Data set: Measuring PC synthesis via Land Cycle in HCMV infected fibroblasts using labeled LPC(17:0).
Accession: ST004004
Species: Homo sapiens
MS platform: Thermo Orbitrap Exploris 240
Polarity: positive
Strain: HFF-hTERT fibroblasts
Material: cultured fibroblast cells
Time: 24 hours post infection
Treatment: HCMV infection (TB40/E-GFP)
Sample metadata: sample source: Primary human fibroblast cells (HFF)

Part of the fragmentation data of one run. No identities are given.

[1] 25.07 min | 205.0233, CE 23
88.978 | 0.142
205.023 | 1.000

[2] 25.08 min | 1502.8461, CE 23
212.035 | 0.878
213.370 | 0.696
231.528 | 0.850
260.026 | 0.720
279.163 | 0.693
376.095 | 0.758
478.602 | 0.770
499.375 | 1.000
567.606 | 0.797
1148.696 | 0.831
1248.965 | 0.774

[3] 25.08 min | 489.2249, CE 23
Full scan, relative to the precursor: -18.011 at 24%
82.866 | 0.061
85.914 | 0.060
248.299 | 0.070
250.940 | 0.067
333.399 | 0.065
489.224 | 1.000

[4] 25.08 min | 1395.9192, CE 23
207.080 | 0.817
503.568 | 0.998
812.871 | 1.000

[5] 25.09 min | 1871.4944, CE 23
177.129 | 0.796
188.756 | 0.766
212.627 | 0.783
276.862 | 0.907
318.499 | 0.756
814.711 | 0.912
830.304 | 0.891
1250.288 | 0.850
1354.586 | 1.000
1463.478 | 0.958

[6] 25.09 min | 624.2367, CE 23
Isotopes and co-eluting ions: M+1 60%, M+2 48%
82.053 | 0.659
98.979 | 0.642
108.855 | 0.744
112.907 | 0.726
119.882 | 0.723
119.947 | 0.721
173.111 | 0.695
202.066 | 1.000
299.676 | 0.731
571.516 | 0.672

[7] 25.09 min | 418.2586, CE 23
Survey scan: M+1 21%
58.894 | 0.684
84.017 | 0.702
102.965 | 0.740
202.066 | 1.000

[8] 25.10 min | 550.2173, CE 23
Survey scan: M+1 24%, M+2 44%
59.481 | 0.959
79.980 | 0.939
99.523 | 0.847
114.477 | 0.827
180.452 | 1.000
186.579 | 0.764
222.195 | 0.755
273.559 | 0.780
282.480 | 0.808
521.568 | 0.828

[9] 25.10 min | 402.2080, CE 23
55.085 | 0.533
71.059 | 0.541
75.980 | 0.686
123.080 | 0.499
202.089 | 1.000
255.213 | 0.452
266.746 | 0.470
343.177 | 0.444

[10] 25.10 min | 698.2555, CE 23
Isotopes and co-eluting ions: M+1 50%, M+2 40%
80.948 | 0.627
200.877 | 0.330
282.186 | 0.377
295.103 | 1.000
369.121 | 0.407
372.845 | 0.365
449.791 | 0.375

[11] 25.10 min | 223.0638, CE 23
56.903 | 0.162
70.928 | 0.145
95.977 | 0.158
217.012 | 0.148
223.064 | 1.000

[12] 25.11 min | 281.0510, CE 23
63.931 | 0.320
90.871 | 0.281
151.147 | 0.341
281.052 | 1.000

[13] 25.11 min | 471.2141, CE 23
94.049 | 0.257
110.128 | 0.295
136.957 | 0.270
200.112 | 0.271
202.066 | 0.366
206.097 | 0.278
265.982 | 0.304
275.811 | 0.316
297.107 | 0.260
304.934 | 0.288
437.898 | 0.303
471.214 | 1.000

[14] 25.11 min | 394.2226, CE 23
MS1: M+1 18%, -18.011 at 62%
51.369 | 0.703
80.402 | 0.733
82.126 | 0.707
281.253 | 1.000

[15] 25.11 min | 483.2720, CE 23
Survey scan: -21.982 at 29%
69.957 | 0.693
88.882 | 0.759
93.966 | 0.666
138.175 | 0.638
193.052 | 0.686
202.066 | 1.000

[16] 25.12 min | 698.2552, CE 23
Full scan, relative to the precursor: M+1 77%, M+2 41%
107.966 | 0.728
228.940 | 1.000
274.930 | 0.702
432.777 | 0.732
609.374 | 0.717
638.953 | 0.832
662.005 | 0.833

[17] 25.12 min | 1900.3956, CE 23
202.089 | 1.000
238.789 | 0.508
257.713 | 0.580
262.270 | 0.683
314.543 | 0.605
342.655 | 0.550
451.146 | 0.561
481.912 | 0.539
523.612 | 0.568

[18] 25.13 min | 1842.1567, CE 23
194.226 | 0.820
431.197 | 0.826
944.601 | 0.786
1518.080 | 1.000

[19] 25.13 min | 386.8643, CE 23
85.048 | 0.786
147.111 | 1.000
176.992 | 0.773
235.911 | 0.735
305.027 | 0.965

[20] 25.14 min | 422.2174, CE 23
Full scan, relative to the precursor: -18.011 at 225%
51.976 | 0.532
70.060 | 0.605
77.064 | 0.590
185.199 | 0.598
202.066 | 1.000
247.228 | 0.613
267.159 | 0.578
287.012 | 0.545
338.036 | 0.626
339.352 | 0.595
417.200 | 0.624

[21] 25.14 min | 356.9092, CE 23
59.889 | 0.636
62.975 | 0.675
269.277 | 0.803
287.007 | 1.000

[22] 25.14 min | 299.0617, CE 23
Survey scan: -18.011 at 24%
56.602 | 0.878
57.597 | 0.750
59.932 | 1.000
60.677 | 0.845
61.815 | 0.918
62.378 | 0.888
71.232 | 0.927
73.839 | 0.863
85.334 | 0.889
89.591 | 0.814

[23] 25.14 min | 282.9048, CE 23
119.866 | 0.804
153.075 | 0.884
174.175 | 0.796
202.856 | 0.878
217.875 | 0.881
222.176 | 0.929
248.088 | 1.000

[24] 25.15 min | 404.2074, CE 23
99.885 | 0.951
111.994 | 0.871
138.041 | 0.972
139.965 | 1.000
194.180 | 0.939
293.858 | 0.986

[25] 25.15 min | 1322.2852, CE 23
219.804 | 0.947
244.809 | 0.917
547.425 | 0.935
722.227 | 1.000
771.565 | 0.959
1224.452 | 0.934

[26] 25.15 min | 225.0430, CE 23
90.977 | 0.260
143.978 | 0.307
149.994 | 0.272
225.043 | 1.000

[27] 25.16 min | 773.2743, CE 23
273.711 | 1.000
315.064 | 0.891
368.218 | 0.958
384.787 | 0.851

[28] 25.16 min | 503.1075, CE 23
57.003 | 0.190
120.104 | 0.209
148.913 | 0.193
149.046 | 0.218
167.055 | 0.243
281.051 | 0.290
299.062 | 1.000
415.037 | 0.508
503.107 | 0.239

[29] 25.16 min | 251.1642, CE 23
71.895 | 0.260
86.948 | 0.250
135.081 | 0.315
160.100 | 0.211
197.129 | 0.190
251.164 | 1.000

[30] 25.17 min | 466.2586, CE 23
165.164 | 1.000
239.088 | 0.807
310.747 | 0.868
376.463 | 0.947

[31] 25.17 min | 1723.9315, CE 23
202.089 | 1.000
234.718 | 0.662
270.507 | 0.517
335.157 | 0.570
336.939 | 0.546
346.192 | 0.528
741.745 | 0.590
1106.406 | 0.623
1131.680 | 0.654
1618.377 | 0.735

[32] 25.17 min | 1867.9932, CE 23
158.611 | 0.631
202.089 | 1.000
226.743 | 0.552
247.305 | 0.574
316.866 | 0.617
321.855 | 0.596
1466.562 | 0.604
1724.287 | 0.623
1797.696 | 0.595

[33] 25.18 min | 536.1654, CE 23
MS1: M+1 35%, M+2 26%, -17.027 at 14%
193.901 | 0.157
281.051 | 0.217
299.062 | 1.000
402.335 | 0.183
415.036 | 0.358
503.108 | 0.362

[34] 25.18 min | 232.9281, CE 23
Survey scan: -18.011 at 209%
182.883 | 0.863
183.815 | 0.866
214.918 | 1.000

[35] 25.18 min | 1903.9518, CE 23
168.250 | 0.504
202.089 | 1.000
268.501 | 0.523
281.592 | 0.561
338.504 | 0.531
368.921 | 0.502
426.748 | 0.542
877.527 | 0.587
1069.171 | 0.598
1192.221 | 0.664

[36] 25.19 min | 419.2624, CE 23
99.974 | 0.799
143.142 | 0.909
163.172 | 0.842
338.890 | 0.865
407.765 | 1.000

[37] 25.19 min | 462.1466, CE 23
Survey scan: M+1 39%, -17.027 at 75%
61.086 | 0.974
87.054 | 0.862
95.041 | 0.989
165.013 | 0.888
318.173 | 1.000
353.823 | 0.901

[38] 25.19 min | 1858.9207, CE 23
190.356 | 0.952
227.099 | 1.000
255.897 | 0.776
475.467 | 0.973

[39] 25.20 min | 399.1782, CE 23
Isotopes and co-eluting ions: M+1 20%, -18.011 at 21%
53.041 | 0.025
163.836 | 0.025
165.978 | 0.028
399.178 | 1.000

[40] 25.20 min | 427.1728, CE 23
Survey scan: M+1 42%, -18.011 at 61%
67.923 | 0.146
102.118 | 0.148
104.119 | 0.187
216.842 | 0.158
290.356 | 0.158
381.062 | 0.171
427.172 | 1.000

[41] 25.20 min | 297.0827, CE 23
54.034 | 0.691
59.983 | 1.000
74.983 | 0.688
118.990 | 0.760
210.215 | 0.865
250.025 | 0.833

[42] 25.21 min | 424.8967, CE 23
58.907 | 0.909
111.060 | 0.975
112.946 | 1.000
141.155 | 0.978
279.004 | 0.935

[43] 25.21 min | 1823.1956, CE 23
185.493 | 0.804
433.693 | 0.767
744.948 | 0.853
1078.866 | 0.853
1221.442 | 0.951
1750.410 | 1.000

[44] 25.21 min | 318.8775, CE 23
58.221 | 0.486
64.007 | 0.432
70.463 | 0.591
78.172 | 0.475
80.547 | 0.547
88.978 | 1.000
144.596 | 0.586
244.457 | 0.462
310.942 | 0.524

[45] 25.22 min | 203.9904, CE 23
50.035 | 0.164
95.075 | 0.177
203.991 | 1.000

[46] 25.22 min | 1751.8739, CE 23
222.320 | 1.000
249.265 | 0.800
274.372 | 0.807
299.029 | 0.799
345.647 | 0.907
361.387 | 0.806
496.538 | 0.792
1179.377 | 0.830
1704.053 | 0.988

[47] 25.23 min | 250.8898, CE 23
73.925 | 0.560
86.101 | 0.538
101.080 | 0.531
116.111 | 0.545
117.091 | 0.592
135.081 | 1.000
180.054 | 0.685
227.911 | 0.562
232.029 | 0.533

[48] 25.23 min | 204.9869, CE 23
84.100 | 0.100
88.978 | 0.137
101.049 | 0.100
102.976 | 0.094
167.053 | 0.085
202.089 | 0.170
204.987 | 1.000

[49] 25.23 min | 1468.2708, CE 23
271.014 | 0.956
317.005 | 0.764
386.080 | 0.735
754.507 | 0.874
928.221 | 0.834
1278.427 | 1.000
1341.786 | 0.949

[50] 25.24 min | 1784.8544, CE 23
180.524 | 0.448
202.089 | 1.000
304.511 | 0.510
592.296 | 0.593
597.116 | 0.458
830.751 | 0.530
1162.652 | 0.503
1736.620 | 0.527
1775.922 | 0.540

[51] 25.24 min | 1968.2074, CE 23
192.807 | 0.812
227.247 | 0.807
274.810 | 0.725
380.992 | 0.852
421.969 | 0.815
471.716 | 0.807
534.436 | 0.765
977.371 | 0.833
1173.542 | 1.000
1217.123 | 0.863
1384.410 | 0.918
1713.121 | 0.864

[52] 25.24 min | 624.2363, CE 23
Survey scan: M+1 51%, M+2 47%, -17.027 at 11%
202.089 | 1.000
220.975 | 0.594
252.756 | 0.542
332.167 | 0.505
405.343 | 0.572
411.075 | 0.540

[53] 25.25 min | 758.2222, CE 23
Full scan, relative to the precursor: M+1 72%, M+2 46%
87.966 | 0.052
102.016 | 0.051
149.045 | 0.128
167.056 | 0.166
221.085 | 0.133
239.095 | 0.183
281.051 | 0.233
295.103 | 0.051
299.062 | 1.000
341.018 | 0.092
355.069 | 0.332
359.028 | 0.333
369.121 | 0.045
415.035 | 0.375
429.088 | 0.535
460.969 | 0.041
503.107 | 0.505
758.220 | 0.073

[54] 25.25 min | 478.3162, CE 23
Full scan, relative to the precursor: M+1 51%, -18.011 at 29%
59.398 | 0.818
61.086 | 0.840
72.299 | 0.771
84.219 | 0.691
86.637 | 0.842
90.907 | 0.731
128.474 | 0.726
133.090 | 1.000
142.523 | 0.746

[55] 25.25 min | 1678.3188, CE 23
202.066 | 1.000
244.029 | 0.487
257.100 | 0.451
301.459 | 0.459
368.013 | 0.400
543.570 | 0.506
570.856 | 0.490
605.257 | 0.485
704.794 | 0.500
943.198 | 0.621
1148.051 | 0.491
1191.976 | 0.509
1556.818 | 0.479

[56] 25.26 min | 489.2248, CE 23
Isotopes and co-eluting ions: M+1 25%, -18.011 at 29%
77.069 | 0.082
108.959 | 0.063
191.184 | 0.072
191.993 | 0.080
202.066 | 0.136
400.986 | 0.077
410.244 | 0.061
489.225 | 1.000

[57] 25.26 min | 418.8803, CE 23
63.005 | 0.959
67.971 | 1.000
86.015 | 0.888
167.849 | 0.931

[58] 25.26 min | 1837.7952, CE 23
162.043 | 0.943
228.247 | 0.821
246.316 | 0.883
258.886 | 0.833
405.531 | 0.956
1089.578 | 0.991
1100.791 | 0.978
1398.902 | 1.000

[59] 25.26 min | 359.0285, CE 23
91.906 | 0.958
116.055 | 0.920
120.974 | 0.872
139.180 | 0.854
160.051 | 0.846
201.236 | 0.845
214.911 | 0.915
307.802 | 1.000

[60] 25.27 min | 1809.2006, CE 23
161.102 | 0.847
163.029 | 0.788
351.816 | 0.963
355.402 | 0.720
428.496 | 0.849
519.556 | 0.987
570.062 | 0.945
710.090 | 1.000
783.878 | 0.939
1088.144 | 0.855
1424.058 | 0.908

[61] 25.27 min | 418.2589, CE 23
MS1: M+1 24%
50.918 | 0.732
65.058 | 0.769
100.997 | 0.668
104.852 | 0.729
116.887 | 0.763
119.154 | 0.704
159.804 | 0.711
187.953 | 0.784
194.149 | 0.805
228.764 | 0.777
236.980 | 0.866
353.124 | 0.740
353.152 | 1.000
354.077 | 0.977
401.687 | 0.929

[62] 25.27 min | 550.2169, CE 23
68.914 | 0.971
200.210 | 0.953
228.954 | 0.865
276.710 | 0.791
311.974 | 0.805
450.126 | 1.000

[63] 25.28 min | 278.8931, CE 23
53.073 | 1.000
55.953 | 0.798
74.918 | 0.825
110.003 | 0.940
117.843 | 0.954
119.129 | 0.860
120.988 | 0.877
165.186 | 0.930
256.867 | 0.898
270.700 | 0.828
